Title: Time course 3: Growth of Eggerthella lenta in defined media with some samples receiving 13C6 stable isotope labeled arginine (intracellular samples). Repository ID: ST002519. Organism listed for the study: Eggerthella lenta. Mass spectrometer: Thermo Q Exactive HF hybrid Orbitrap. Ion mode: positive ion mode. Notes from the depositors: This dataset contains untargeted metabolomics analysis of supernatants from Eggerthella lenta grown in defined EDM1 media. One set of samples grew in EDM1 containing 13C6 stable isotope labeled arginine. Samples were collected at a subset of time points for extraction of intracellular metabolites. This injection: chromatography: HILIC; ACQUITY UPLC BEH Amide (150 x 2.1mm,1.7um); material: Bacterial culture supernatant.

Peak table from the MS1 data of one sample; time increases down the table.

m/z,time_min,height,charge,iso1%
168.920,5.05,4.5e4,-,-
205.994,5.05,1.3e5,-,-
183.030,5.05,4.9e4,-,-
215.151,5.05,4.4e4,-,-
107.072,5.06,4.8e5,-,-
214.030,5.06,2.7e5,-,-
196.154,5.06,8.8e4,-,-
693.629,5.06,7.2e4,-,-
239.150,5.06,5.5e4,-,-
140.082,5.07,8.8e4,-,-
112.956,5.08,1.4e5,-,-
183.985,5.08,1.1e5,-,-
112.087,5.08,1.1e5,-,-
197.168,5.08,9.7e4,-,-
711.039,5.08,6.3e4,-,-
143.118,5.08,5.2e4,-,-
165.114,5.08,4.8e4,-,-
143.959,5.09,4.2e5,-,-
214.032,5.09,3.3e5,1,15
104.107,5.09,2.2e5,-,-
133.106,5.09,2.1e5,-,-
345.895,5.09,2.0e5,-,-
99.014,5.09,1.3e5,-,-
129.102,5.09,1.1e5,-,-
129.066,5.09,5.3e4,-,-
206.067,5.09,4.4e4,-,-
127.098,5.11,4.6e5,-,-
184.540,5.11,6.6e4,-,-
214.071,5.12,4.2e5,-,-
197.168,5.12,9.3e4,-,-
196.119,5.12,7.9e4,-,-
135.102,5.12,4.3e4,-,-
214.112,5.13,2.3e5,-,-
214.064,5.13,1.2e5,-,-
215.105,5.13,9.7e4,-,-
231.130,5.13,5.7e4,-,-
232.113,5.13,4.4e4,-,-
182.977,5.15,1.3e5,-,-
77.039,5.15,6.8e5,-,-
214.119,5.15,8.5e4,-,-
84.045,5.15,6.2e4,-,-
632.227,5.15,5.4e4,-,-
214.133,5.15,5.2e4,-,-
156.102,5.15,5.1e4,-,-
126.103,5.15,4.8e4,-,-
431.824,5.15,4.7e4,-,-
137.046,5.16,1.9e5,-,-
74.094,5.16,8.7e4,-,-
246.243,5.16,5.3e4,-,-
151.097,5.16,4.4e4,-,-
85.076,5.17,7.2e5,1,9
60.058,5.17,9.8e4,-,-
200.164,5.17,5.2e4,-,-
178.159,5.17,4.8e4,-,-
178.035,5.17,4.6e4,-,-
213.213,5.19,1.3e5,-,-
214.043,5.19,5.1e4,-,-
73.065,5.20,3.1e5,-,-
198.196,5.20,8.5e4,-,-
214.972,5.21,1.3e5,-,-
132.066,5.21,4.5e4,-,-
214.109,5.22,4.1e5,-,-
214.067,5.22,2.6e5,-,-
196.187,5.22,8.2e4,-,-
183.001,5.22,5.2e4,-,-
141.102,5.22,4.5e4,-,-
214.147,5.22,3.1e5,-,-
198.177,5.22,3.0e5,-,-
196.156,5.22,1.1e5,-,-
99.092,5.22,9.4e4,-,-
214.047,5.23,5.4e4,-,-
118.069,5.23,4.3e4,-,-
214.116,5.24,9.1e4,-,-
101.096,5.25,6.3e4,-,-
230.248,5.25,4.8e4,-,-
159.027,5.26,6.5e4,-,-
141.929,5.26,4.6e4,-,-
366.798,5.26,4.5e4,-,-
74.094,5.27,6.8e4,-,-
217.098,5.27,6.7e4,-,-
101.079,5.28,1.5e5,-,-
407.823,5.28,4.7e4,-,-
141.984,5.29,1.4e5,-,-
200.075,5.29,6.5e4,-,-
357.824,5.29,4.4e4,-,-
60.045,5.30,8.4e5,-,-
198.196,5.30,8.3e4,-,-
72.081,5.31,8.1e5,-,-
158.024,5.31,1.2e5,-,-
148.098,5.31,1.1e5,-,-
119.086,5.31,7.9e4,-,-
214.205,5.31,4.9e4,-,-
214.112,5.32,2.8e5,-,-
146.081,5.32,1.2e5,-,-
231.130,5.32,6.4e4,-,-
228.232,5.32,6.1e4,-,-
214.064,5.33,1.2e5,-,-
198.174,5.33,5.5e4,-,-
183.984,5.33,5.1e4,-,-
166.073,5.34,1.0e5,-,-
